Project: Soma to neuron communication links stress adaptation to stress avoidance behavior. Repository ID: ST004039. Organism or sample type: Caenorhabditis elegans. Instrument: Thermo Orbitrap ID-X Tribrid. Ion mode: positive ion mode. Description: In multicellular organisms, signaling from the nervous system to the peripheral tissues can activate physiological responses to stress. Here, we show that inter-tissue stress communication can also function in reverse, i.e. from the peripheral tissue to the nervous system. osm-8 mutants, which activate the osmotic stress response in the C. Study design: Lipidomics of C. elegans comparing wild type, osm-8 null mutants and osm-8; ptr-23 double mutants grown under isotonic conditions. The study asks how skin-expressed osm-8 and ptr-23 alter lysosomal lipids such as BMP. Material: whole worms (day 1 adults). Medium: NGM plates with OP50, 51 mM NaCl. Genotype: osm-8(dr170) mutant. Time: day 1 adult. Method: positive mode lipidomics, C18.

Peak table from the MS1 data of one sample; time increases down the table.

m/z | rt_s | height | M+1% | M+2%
823.100 | 885 | 2.0e5 | - | -
1212.415 | 885 | 1.7e5 | - | -
917.731 | 885 | 1.5e5 | 67 | -
901.735 | 885 | 1.4e5 | - | -
783.572 | 885 | 1.1e5 | - | -
796.582 | 886 | 2.9e5 | 47 | -
800.553 | 886 | 2.1e5 | - | -
904.600 | 886 | 1.7e5 | 61 | -
1222.905 | 886 | 1.6e5 | - | -
902.739 | 886 | 1.3e5 | - | -
281.175 | 886 | 9.8e4 | - | -
684.556 | 888 | 1.2e5 | - | -
760.549 | 888 | 1.0e5 | - | -
552.535 | 888 | 9.0e4 | - | -
690.543 | 889 | 4.0e5 | 40 | -
742.574 | 889 | 2.0e5 | 57 | -
658.598 | 891 | 5.2e5 | 39 | -
497.456 | 891 | 4.6e5 | - | -
542.514 | 891 | 3.6e5 | 36 | -
514.483 | 891 | 1.9e5 | - | -
519.438 | 891 | 1.4e5 | - | -
686.629 | 892 | 3.2e5 | - | -
512.503 | 892 | 2.4e5 | 35 | -
663.553 | 892 | 1.9e5 | - | -
955.696 | 892 | 1.5e5 | - | -
738.540 | 892 | 1.4e5 | - | -
770.605 | 892 | 1.3e5 | - | -
764.556 | 894 | 4.0e5 | 52 | -
706.538 | 894 | 2.4e5 | - | -
466.462 | 894 | 1.3e5 | - | -
741.562 | 894 | 1.3e5 | - | -
251.164 | 894 | 1.2e5 | - | -
756.671 | 895 | 3.3e5 | - | -
483.477 | 895 | 2.7e5 | - | -
698.593 | 895 | 2.0e5 | - | -
294.191 | 895 | 1.8e5 | - | -
796.621 | 895 | 1.4e5 | - | -
257.138 | 895 | 1.3e5 | - | -
328.212 | 895 | 1.2e5 | - | -
676.527 | 895 | 1.1e5 | - | -
271.190 | 895 | 9.4e4 | - | -
414.321 | 895 | 8.7e4 | - | -
807.622 | 897 | 5.6e5 | 45 | -
835.653 | 897 | 5.4e5 | 55 | -
754.536 | 897 | 3.2e5 | 48 | -
812.578 | 897 | 3.0e5 | 51 | -
655.551 | 897 | 2.9e5 | - | -
877.700 | 897 | 2.4e5 | 40 | -
362.254 | 897 | 1.7e5 | - | -
728.639 | 897 | 1.6e5 | - | -
482.296 | 897 | 1.6e5 | - | -
301.165 | 897 | 1.3e5 | - | -
848.649 | 897 | 9.1e4 | - | -
778.595 | 898 | 8.6e5 | 51 | -
537.535 | 898 | 5.3e5 | 36 | -
422.399 | 898 | 5.0e5 | 26 | -
582.593 | 898 | 4.0e5 | 40 | -
438.270 | 898 | 1.9e5 | - | -
787.665 | 898 | 1.8e5 | - | -
434.238 | 898 | 1.8e5 | - | -
466.301 | 898 | 1.7e5 | - | -
255.159 | 898 | 1.5e5 | - | -
787.632 | 898 | 1.4e5 | - | -
595.588 | 898 | 1.4e5 | - | -
809.648 | 898 | 1.2e5 | - | -
835.617 | 898 | 1.1e5 | - | -
488.285 | 898 | 1.0e5 | - | -
327.180 | 898 | 8.7e4 | - | -
762.600 | 900 | 6.0e5 | 46 | -
420.259 | 900 | 4.6e5 | - | -
464.285 | 900 | 3.3e5 | - | -
388.233 | 900 | 2.1e5 | - | -
750.540 | 900 | 2.1e5 | - | -
624.640 | 900 | 1.7e5 | - | -
424.254 | 900 | 1.5e5 | - | -
332.243 | 900 | 1.3e5 | - | -
508.311 | 900 | 1.0e5 | - | -
490.265 | 900 | 8.8e4 | - | -
408.259 | 901 | 5.2e5 | 18 | -
334.222 | 901 | 3.9e5 | 18 | -
740.559 | 901 | 2.3e5 | - | -
634.540 | 901 | 2.3e5 | 40 | -
300.180 | 901 | 2.1e5 | - | -
318.227 | 901 | 1.5e5 | - | -
366.249 | 901 | 1.4e5 | - | -
323.146 | 901 | 1.1e5 | - | -
460.269 | 901 | 9.4e4 | - | -
283.115 | 901 | 9.2e4 | - | -
792.551 | 903 | 1.8e5 | - | -
329.157 | 903 | 1.5e5 | - | -
350.254 | 903 | 1.0e5 | - | -
786.600 | 904 | 5.4e5 | 48 | -
781.619 | 904 | 2.6e5 | 45 | -
848.613 | 904 | 2.2e5 | - | -
836.614 | 904 | 1.9e5 | 42 | -
327.141 | 904 | 1.2e5 | - | -
383.168 | 904 | 1.1e5 | - | -
360.274 | 904 | 1.0e5 | - | -
776.556 | 904 | 1.0e5 | - | -
708.511 | 906 | 5.8e5 | 58 | 11
